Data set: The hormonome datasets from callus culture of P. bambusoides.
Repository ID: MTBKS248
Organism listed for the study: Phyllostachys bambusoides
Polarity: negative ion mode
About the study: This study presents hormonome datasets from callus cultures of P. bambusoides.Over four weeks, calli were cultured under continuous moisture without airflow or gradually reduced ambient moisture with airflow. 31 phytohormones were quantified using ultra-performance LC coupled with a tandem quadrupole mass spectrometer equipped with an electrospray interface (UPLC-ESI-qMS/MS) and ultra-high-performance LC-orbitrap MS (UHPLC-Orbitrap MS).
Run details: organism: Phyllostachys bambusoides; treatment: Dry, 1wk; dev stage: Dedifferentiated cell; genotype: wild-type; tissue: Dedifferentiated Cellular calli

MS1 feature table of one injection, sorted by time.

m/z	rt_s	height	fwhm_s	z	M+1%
179.010	611	9.5e3	41	-	-
178.958	614	1.2e3	4	-	-
179.119	618	2.1e3	6	-	-
179.083	619	5.7e2	2	-	-
174.097	619	2.2e3	10	-	-
178.957	622	7.0e2	4	-	-
174.122	623	5.3e3	8	-	-
179.072	626	4.1e4	9	-	-
173.995	626	1.1e3	5	-	-
174.020	627	1.7e3	18	-	-
179.108	628	1.2e3	4	-	-
173.926	629	1.1e3	3	-	-
179.083	629	9.6e2	4	-	-
179.079	633	2.9e3	2	-	-
179.095	633	3.8e3	6	-	-
174.028	635	1.0e3	3	-	-
179.088	635	7.2e5	7	-	-
174.085	638	4.8e4	8	-	-
179.108	639	1.1e3	2	-	-
174.110	639	1.1e3	5	-	-
179.030	640	5.8e2	3	-	-
174.056	642	4.5e3	9	-	-
174.020	645	1.7e3	4	-	-
173.995	647	6.8e2	3	-	-
178.958	650	7.6e2	3	-	-
179.030	650	5.2e2	2	-	-
179.075	653	1.0e3	3	-	-
173.995	653	9.3e2	3	-	-
174.020	657	1.4e3	12	-	-
174.110	659	2.4e3	7	-	-
179.071	661	4.7e5	8	-	-
174.122	662	1.3e4	7	-	-
178.943	663	6.1e2	4	-	-
179.081	664	2.2e3	3	-	-
178.957	666	7.5e2	3	-	-
174.077	669	6.3e3	7	-	-
179.062	670	1.7e3	3	-	-
173.995	670	1.4e3	11	-	-
174.049	670	1.2e3	3	-	-
179.108	671	1.6e3	17	-	-
179.071	673	4.2e5	8	-	-
174.122	673	2.0e4	11	-	-
179.087	674	1.6e3	4	-	-
179.039	674	1.2e3	4	-	-
174.049	682	1.4e3	12	-	-
179.035	682	8.5e5	8	-	-
173.995	683	1.5e3	8	-	-
179.044	684	4.5e3	4	-	-
179.063	684	1.9e3	6	-	-
179.108	688	1.4e3	6	-	-
263.056	691	4.3e3	8	-	-
263.035	692	5.2e3	24	-	-
269.139	692	1.2e5	10	-	-
263.112	693	9.6e3	9	-	-
269.067	698	2.7e3	14	-	-
269.249	698	1.2e3	3	-	-
263.093	699	6.1e4	7	-	-
263.104	702	7.5e3	20	-	-
269.249	703	1.6e3	4	-	-
268.992	705	1.3e3	2	-	-
262.935	707	2.4e3	5	-	-
263.042	708	1.3e3	3	-	-
269.059	708	2.6e3	6	-	-
269.045	709	1.8e3	3	-	-
269.249	710	1.3e3	2	-	-
263.150	711	6.0e3	9	-	-
263.084	711	7.8e2	2	-	-
263.069	712	1.1e3	2	-	-
263.077	713	8.6e3	14	-	-
263.042	713	1.3e3	3	-	-
269.044	714	2.0e3	6	-	-
263.069	717	1.6e3	5	-	-
269.249	720	1.4e3	6	-	-
269.176	720	9.0e3	8	-	-
269.006	720	1.2e3	4	-	-
263.093	723	4.1e4	15	-	-
269.167	724	8.6e3	5	-	-
269.006	725	7.2e2	2	-	-
262.935	726	2.4e3	14	-	-
269.116	728	3.1e3	6	-	-
269.249	728	1.4e3	5	-	-
269.078	728	1.6e3	5	-	-
263.129	728	1.3e4	6	-	-
263.112	731	7.5e3	6	-	-
263.122	731	1.4e3	3	-	-
269.103	731	2.3e5	10	-	-
269.067	733	2.3e3	29	-	-
269.176	737	1.5e4	7	-	-
269.123	738	2.7e3	6	-	-
269.006	738	1.3e3	2	-	-
269.059	740	2.3e3	6	-	-
263.150	740	2.7e5	5	-	-
269.067	742	1.9e3	2	-	-
269.094	744	5.0e3	5	-	-
262.935	744	2.0e3	9	-	-
262.976	745	2.6e3	18	-	-
263.041	745	1.5e3	4	-	-
269.159	745	6.1e3	5	-	-
269.046	747	4.2e3	7	-	-
268.980	747	1.6e3	4	-	-
263.104	747	5.4e5	6	-	-
269.124	748	1.1e3	3	-	-
269.151	749	2.5e3	6	-	-
269.067	749	1.7e3	8	-	-
269.059	752	2.6e3	5	-	-
263.140	752	1.8e3	4	-	-
263.093	756	1.4e6	6	-	-
262.976	758	2.0e3	2	-	-
269.248	760	1.1e3	4	-	-
269.082	761	2.9e3	5	-	-
262.935	761	1.3e3	8	-	-
269.150	762	4.8e3	6	-	-
269.067	764	2.4e3	3	-	-
269.046	768	3.1e3	7	-	-
263.150	768	1.3e4	6	-	-
262.935	771	1.5e3	4	-	-
263.129	772	5.5e4	5	-	-
269.124	773	1.6e3	4	-	-
269.176	775	1.9e4	7	-	-
262.976	776	1.4e3	8	-	-
269.046	778	7.9e3	5	-	-
269.103	779	5.1e4	7	-	-
262.935	779	2.0e3	15	-	-
269.147	782	1.9e3	6	-	-
269.248	782	1.1e3	3	-	-
263.176	783	1.1e3	3	-	-
269.166	784	1.1e6	5	-	-
263.068	784	2.2e3	16	-	-
269.081	786	1.6e3	2	-	-
269.082	787	1.1e3	2	-	-
263.129	787	2.4e5	6	-	-
269.025	788	2.5e3	3	-	-
263.041	789	3.5e3	8	-	-
269.069	789	1.2e3	6	-	-
269.046	789	7.8e3	6	-	-
263.025	790	3.8e3	6	-	-
263.035	792	1.8e3	9	-	-
269.140	793	1.2e5	11	-	-
262.976	793	1.3e3	7	-	-
269.059	795	2.0e3	3	-	-
269.082	795	1.3e3	2	-	-
268.999	796	5.6e4	7	-	-
269.088	799	1.3e4	121	-	-
269.026	806	1.2e3	3	-	-
269.006	808	1.5e3	2	-	-
269.159	808	1.2e3	8	-	-
263.035	808	1.8e3	16	-	-
269.124	810	1.6e3	2	-	-
268.999	812	2.7e4	7	-	-
263.140	812	1.1e3	2	-	-
269.081	813	4.4e3	9	-	-
263.041	813	1.3e3	7	-	-
269.159	815	1.3e3	2	-	-
263.069	816	1.9e3	3	-	-
269.067	818	1.8e3	5	-	-
269.168	818	1.6e3	3	-	-
269.115	819	1.2e3	4	-	-
262.976	820	1.2e3	3	-	-
263.068	821	1.7e3	15	-	-
269.068	822	1.3e3	2	-	-
269.159	822	8.9e2	2	-	-
269.094	823	2.6e3	3	-	-
262.988	824	1.1e4	7	-	-
269.006	827	1.3e3	8	-	-
269.067	828	2.0e3	6	-	-
268.999	828	1.4e3	3	-	-
263.140	831	1.9e3	5	-	-
263.035	831	1.8e3	17	-	-
262.976	831	1.1e3	6	-	-
269.082	831	2.0e4	6	-	-
262.935	831	2.7e3	11	-	-
269.176	832	1.9e4	13	-	-
269.115	834	1.2e3	3	-	-
269.124	835	1.4e3	3	-	-
269.059	839	2.9e3	7	-	-
269.094	839	1.6e3	4	-	-
263.068	839	1.2e3	2	-	-
269.115	840	1.4e3	8	-	-
263.056	841	2.5e3	3	-	-
263.140	843	1.4e3	5	-	-
263.041	844	1.9e3	9	-	-
263.150	844	5.9e3	14	-	-
268.999	845	1.1e4	8	-	-
263.056	848	1.9e3	3	-	-
263.087	849	1.0e3	4	-	-
269.025	853	8.1e2	2	-	-
263.035	855	2.0e3	7	-	-
262.976	856	1.7e3	3	-	-
269.176	856	1.9e5	7	-	-
263.104	858	8.2e3	8	-	-
262.976	861	1.5e3	3	-	-
269.017	861	2.2e3	5	-	-
263.042	862	1.3e3	6	-	-
269.025	863	9.6e2	4	-	-
269.212	865	5.6e3	179	-	-
263.006	865	2.4e4	6	-	-
269.129	866	1.4e3	2	-	-
268.999	866	2.7e3	7	-	-
263.056	867	2.1e3	14	-	-
263.035	867	1.6e3	4	-	-
